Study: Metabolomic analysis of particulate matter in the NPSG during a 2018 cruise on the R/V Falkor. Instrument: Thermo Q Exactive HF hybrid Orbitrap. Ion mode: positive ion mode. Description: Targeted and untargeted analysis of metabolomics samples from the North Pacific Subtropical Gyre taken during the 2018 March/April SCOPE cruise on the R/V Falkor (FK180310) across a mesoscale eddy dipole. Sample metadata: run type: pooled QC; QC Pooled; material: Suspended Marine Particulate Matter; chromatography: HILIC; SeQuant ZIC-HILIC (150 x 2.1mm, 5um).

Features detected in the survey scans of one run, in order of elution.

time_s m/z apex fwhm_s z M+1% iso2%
261 424.254 4.6e4 7 - - -
262 215.128 2.0e5 443 - - -
262 241.154 8.3e4 375 - - -
262 183.113 5.7e4 33 - - -
263 239.089 5.7e4 19 - - -
263 173.117 4.7e4 12 - - -
264 99.081 1.7e5 429 - - -
266 143.107 4.5e4 6 - - -
266 317.160 4.1e4 11 - - -
267 295.152 6.2e4 68 - - -
268 127.112 5.6e4 51 - - -
268 159.117 5.5e4 67 - - -
268 157.134 4.5e4 12 - - -
268 466.302 4.5e4 6 - - -
270 121.966 5.1e4 10 - - -
271 289.165 5.6e4 31 - - -
271 275.149 5.5e4 18 - - -
271 313.126 5.4e4 9 - - -
271 235.133 4.9e4 11 - - -
271 396.223 4.8e4 17 - - -
272 174.022 1.2e5 16 - - -
273 112.087 9.1e4 14 - - -
273 162.929 6.5e4 22 - - -
273 446.847 5.5e4 16 - - -
273 398.873 5.4e4 22 - - -
273 227.091 5.2e4 10 - - -
273 151.098 5.2e4 7 - - -
273 160.097 5.2e4 24 - - -
273 208.939 5.2e4 6 - - -
273 355.174 5.2e4 18 - - -
273 172.116 5.0e4 9 - - -
274 192.123 7.1e4 20 - - -
274 240.123 5.1e4 21 - - -
274 248.186 5.0e4 28 - - -
274 173.081 4.2e4 7 - - -
275 73.532 5.2e4 56 - - -
275 336.326 5.0e4 32 - - -
275 141.055 4.9e4 13 - - -
275 331.175 4.4e4 5 - - -
275 111.067 4.7e4 14 - - -
276 462.270 4.7e4 11 - - -
276 184.097 4.2e4 9 - - -
278 387.200 4.9e4 13 - - -
279 149.133 6.8e4 171 - - -
279 295.190 5.2e4 28 - - -
279 99.092 4.8e4 8 - - -
279 155.082 4.7e4 9 - - -
279 149.060 4.5e4 9 - - -
281 107.967 8.2e4 15 - - -
281 87.056 5.1e4 34 - - -
282 478.302 6.0e4 21 - - -
282 383.205 5.7e4 39 - - -
282 268.155 5.3e4 13 - - -
282 339.142 4.9e4 4 - - -
282 388.269 4.7e4 12 - - -
283 318.155 5.3e4 47 - - -
283 424.255 5.0e4 10 - - -
284 140.107 5.8e4 47 - - -
284 281.138 5.5e4 84 - - -
284 271.190 5.4e4 18 - - -
284 157.170 5.1e4 10 - - -
284 143.107 5.0e4 17 - - -
284 313.126 5.0e4 16 - - -
285 167.154 6.0e4 22 - - -
285 105.043 5.7e4 17 - - -
286 167.107 2.2e5 447 - - -
286 227.212 8.9e4 356 - - -
286 196.109 6.0e4 18 - - -
286 221.117 5.1e4 27 - - -
286 339.180 4.9e4 9 - - -
286 117.103 4.9e4 22 - - -
287 84.056 5.9e4 53 - - -
287 188.092 5.2e4 9 - - -
287 173.081 4.8e4 9 - - -
287 142.123 4.7e4 12 - - -
287 98.069 8.1e4 439 - - -
287 310.186 6.0e4 51 - - -
287 248.186 6.0e4 8 - - -
287 231.116 5.7e4 22 - - -
287 232.118 5.0e4 22 - - -
287 299.185 4.9e4 11 - - -
287 149.082 4.7e4 6 - - -
288 253.143 1.4e5 436 - - -
288 129.091 1.1e5 361 - - -
288 136.076 6.2e4 62 - - -
288 108.081 5.9e4 40 - - -
288 183.113 5.7e4 40 - - -
288 141.055 5.6e4 4 - - -
288 167.118 5.6e4 11 - - -
289 159.028 2.0e5 17 - - -
289 111.067 4.4e4 6 - - -
290 96.089 6.0e4 8 - - -
290 331.175 4.9e4 13 - - -
291 237.911 5.3e4 54 - - -
292 102.128 4.6e4 12 - - -
292 385.222 4.5e4 14 - - -
292 112.087 4.4e4 9 - - -
292 250.080 4.1e4 8 - - -
293 259.118 5.3e4 42 - - -
293 83.086 4.5e4 10 - - -
294 106.066 5.5e4 44 - - -
296 289.165 5.4e4 14 - - -
296 184.105 5.2e4 22 - - -
296 150.078 5.0e4 13 - - -
297 292.139 8.1e4 310 - - -
297 223.096 4.9e4 12 - - -
297 221.117 4.8e4 10 - - -
297 494.296 4.3e4 10 - - -
298 268.155 5.7e4 24 - - -
298 355.174 5.7e4 16 - - -
298 248.186 5.1e4 9 - - -
298 119.069 5.0e4 17 - - -
298 336.326 4.6e4 14 - - -
298 137.107 4.4e4 15 - - -
298 143.107 4.1e4 11 - - -
302 145.105 1.1e5 21 - - -
303 199.181 7.9e4 44 - - -
303 295.190 5.4e4 5 - - -
304 206.139 1.7e5 24 - - -
304 466.302 4.5e4 7 - - -
305 383.400 6.7e4 5 - - -
306 162.929 5.8e4 23 - - -
306 281.175 4.5e4 14 - - -
307 315.143 5.5e4 23 - - -
307 230.175 5.0e4 10 - - -
308 306.227 7.5e4 28 - - -
308 381.231 6.1e4 47 - - -
308 354.212 5.5e4 20 - - -
308 339.142 5.4e4 8 - - -
308 388.269 5.1e4 6 - - -
309 384.109 2.1e5 23 - - -
309 77.073 1.6e5 19 - - -
309 288.217 6.7e4 68 - - -
309 490.058 6.2e4 8 - - -
309 147.984 5.3e4 94 - - -
309 367.173 4.7e4 11 - - -
309 285.030 4.7e4 13 - - -
309 289.165 4.3e4 11 - - -
309 429.005 1.2e5 24 - - -
309 211.096 7.4e4 248 - - -
309 244.191 4.7e4 6 - - -
309 227.091 4.6e4 8 - - -
310 463.047 5.4e4 8 - - -
310 118.123 5.4e4 15 - - -
311 248.186 5.4e4 18 - - -
311 112.087 4.3e4 8 - - -
313 398.873 7.1e4 22 - - -
313 414.989 6.9e4 23 - - -
313 387.200 6.5e4 12 - - -
313 335.190 5.8e4 71 - - -
313 117.103 5.6e4 16 - - -
313 122.970 5.6e4 4 - - -
313 96.958 5.4e4 56 - - -
313 476.286 5.3e4 23 - - -
313 183.113 4.6e4 5 - - -
314 86.097 6.0e4 18 - - -
315 157.170 6.3e4 43 - - -
316 418.280 4.6e4 18 - - -
317 108.081 6.4e4 18 - - -
317 231.116 4.9e4 14 - - -
318 339.180 5.8e4 11 - - -
318 105.045 4.7e4 5 - - -
319 285.170 1.2e5 351 - - -
319 462.270 6.0e4 8 - - -
320 284.149 5.3e4 22 - - -
321 271.190 4.9e4 16 - - -
321 184.105 4.7e4 19 - - -
321 357.967 7.1e4 41 - - -
322 336.326 6.0e4 12 - - -
322 294.155 5.3e4 60 - - -
322 134.033 4.9e4 9 - - -
323 184.064 1.4e5 17 - - -
323 116.052 7.1e4 15 - - -
323 96.089 5.0e4 6 - - -
323 339.142 4.6e4 12 - - -
323 466.265 4.6e4 8 - - -
323 141.055 4.3e4 7 - - -
325 136.076 5.0e4 13 - - -
326 137.107 5.8e4 13 - - -
326 87.056 5.4e4 19 - - -
326 315.143 5.4e4 15 - - -
327 182.067 2.1e5 21 - - -
327 224.128 8.5e4 444 - - -
327 318.155 6.5e4 26 - - -
327 147.984 5.4e4 5 - - -
328 161.096 8.6e4 405 - - -
328 108.081 6.7e4 11 - - -
328 216.123 6.3e4 115 - - -
328 60.064 4.9e4 5 - - -
328 112.087 4.7e4 10 - - -
329 121.065 9.2e4 388 - - -
329 153.102 6.1e4 25 - - -
329 173.117 4.8e4 4 - - -
331 151.087 1.4e5 489 - - -
331 422.239 7.8e4 334 - - -
331 149.082 5.5e4 14 - - -
331 351.220 7.1e4 6 - - -
331 187.144 6.2e4 46 - - -
331 383.400 6.0e4 27 - - -
331 385.221 5.6e4 6 - - -
